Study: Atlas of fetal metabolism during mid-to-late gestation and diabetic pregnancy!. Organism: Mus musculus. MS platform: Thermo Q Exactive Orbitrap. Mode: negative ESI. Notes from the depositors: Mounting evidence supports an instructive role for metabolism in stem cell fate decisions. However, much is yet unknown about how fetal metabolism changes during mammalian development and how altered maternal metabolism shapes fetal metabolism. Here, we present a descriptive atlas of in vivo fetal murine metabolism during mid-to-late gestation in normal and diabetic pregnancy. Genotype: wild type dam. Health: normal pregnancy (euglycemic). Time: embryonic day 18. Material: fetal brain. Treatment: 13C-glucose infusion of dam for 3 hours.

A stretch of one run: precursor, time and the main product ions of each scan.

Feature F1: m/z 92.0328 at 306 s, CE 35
m/z=57.942 | I=1 / m/z=72.046 | I=1 / m/z=73.010 | I=1 / m/z=74.022 | I=2 / m/z=74.989 | I=1 / m/z=75.989 | I=1 / m/z=75.993 | I=1 / m/z=90.017 | I=2 / m/z=92.033 | I=100

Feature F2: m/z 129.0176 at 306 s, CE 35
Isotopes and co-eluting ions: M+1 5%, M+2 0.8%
m/z=55.017 | I=4 / m/z=57.033 | I=39 / m/z=58.992 | I=40 / m/z=67.017 | I=100 / m/z=68.020 | I=3 / m/z=68.994 | I=25 / m/z=83.012 | I=4 / m/z=85.028 | I=21 / m/z=99.007 | I=5 / m/z=129.017 | I=13

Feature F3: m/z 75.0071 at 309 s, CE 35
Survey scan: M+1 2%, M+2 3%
m/z=53.026 | I=1 / m/z=72.991 | I=4 / m/z=75.007 | I=100

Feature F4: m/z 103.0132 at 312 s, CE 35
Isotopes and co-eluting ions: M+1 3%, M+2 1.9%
m/z=57.033 | I=3 / m/z=59.024 | I=100 / m/z=60.008 | I=5 / m/z=73.028 | I=7

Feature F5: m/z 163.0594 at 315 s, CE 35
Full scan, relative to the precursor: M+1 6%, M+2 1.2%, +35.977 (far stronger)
m/z=59.012 | I=9 / m/z=71.012 | I=34 / m/z=73.028 | I=8 / m/z=83.012 | I=14 / m/z=85.028 | I=15 / m/z=89.023 | I=6 / m/z=101.023 | I=100 / m/z=113.023 | I=33 / m/z=131.033 | I=11 / m/z=163.059 | I=53

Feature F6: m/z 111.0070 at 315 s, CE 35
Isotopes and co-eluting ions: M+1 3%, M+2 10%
m/z=64.862 | I=6 / m/z=66.737 | I=6 / m/z=68.994 | I=100 / m/z=85.028 | I=9 / m/z=90.603 | I=6

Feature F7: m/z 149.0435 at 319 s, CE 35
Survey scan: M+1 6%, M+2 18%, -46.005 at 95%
m/z=56.936 | I=8 / m/z=108.019 | I=100 / m/z=111.956 | I=9 / m/z=119.013 | I=15 / m/z=126.029 | I=13 / m/z=136.015 | I=17

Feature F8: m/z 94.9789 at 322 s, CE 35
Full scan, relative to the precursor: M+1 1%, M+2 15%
m/z=76.968 | I=100 / m/z=94.979 | I=82

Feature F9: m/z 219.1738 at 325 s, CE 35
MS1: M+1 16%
m/z=144.044 | I=1 / m/z=219.174 | I=100

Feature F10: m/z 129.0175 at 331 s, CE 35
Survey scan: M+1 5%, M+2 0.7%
m/z=57.033 | I=46 / m/z=58.992 | I=12 / m/z=67.017 | I=100 / m/z=68.994 | I=10 / m/z=71.012 | I=4 / m/z=83.012 | I=7 / m/z=85.028 | I=19 / m/z=97.903 | I=2 / m/z=129.017 | I=8

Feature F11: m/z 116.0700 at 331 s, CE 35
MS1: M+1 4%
m/z=59.012 | I=4 / m/z=60.992 | I=1 / m/z=71.012 | I=1 / m/z=72.992 | I=1 / m/z=73.028 | I=1 / m/z=116.070 | I=100

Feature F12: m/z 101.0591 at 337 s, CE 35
m/z=56.994 | I=100 / m/z=60.992 | I=67 / m/z=73.028 | I=7 / m/z=99.041 | I=5 / m/z=101.059 | I=100
